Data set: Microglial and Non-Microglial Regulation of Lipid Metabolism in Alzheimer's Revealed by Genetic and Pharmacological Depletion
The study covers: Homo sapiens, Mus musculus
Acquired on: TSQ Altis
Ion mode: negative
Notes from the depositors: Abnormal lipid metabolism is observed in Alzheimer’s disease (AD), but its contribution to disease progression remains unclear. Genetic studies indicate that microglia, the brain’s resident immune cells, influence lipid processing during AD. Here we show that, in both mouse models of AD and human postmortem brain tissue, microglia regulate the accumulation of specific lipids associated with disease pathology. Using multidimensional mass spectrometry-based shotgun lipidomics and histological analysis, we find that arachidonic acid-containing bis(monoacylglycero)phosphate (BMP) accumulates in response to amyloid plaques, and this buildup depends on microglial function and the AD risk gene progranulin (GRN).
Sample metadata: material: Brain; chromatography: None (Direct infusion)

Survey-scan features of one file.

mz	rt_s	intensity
813.3	2	3.3e4
870.8	2	2.8e4
801.8	2	1.4e4
631.0	3	3.4e4
669.8	3	3.1e4
935.7	3	2.7e4
632.2	3	2.4e4
633.0	3	2.4e4
603.2	3	2.1e4
926.8	4	4.0e4
813.8	4	3.6e4
697.0	4	2.9e4
978.4	4	2.9e4
653.9	4	2.4e4
613.4	4	2.3e4
621.2	4	1.8e4
643.7	5	4.9e4
933.1	5	4.6e4
649.6	5	3.6e4
673.8	5	3.5e4
664.3	5	3.4e4
634.7	5	3.3e4
923.6	5	2.6e4
689.0	5	2.5e4
697.4	5	2.5e4
997.5	5	2.4e4
656.1	5	2.4e4
990.8	5	2.1e4
667.2	5	1.7e4
830.5	6	4.0e4
694.9	6	3.1e4
668.0	6	3.1e4
861.2	6	3.1e4
645.3	6	3.0e4
900.4	6	2.9e4
675.6	6	2.7e4
697.9	6	2.6e4
937.4	6	2.3e4
630.2	6	2.1e4
973.4	6	1.9e4
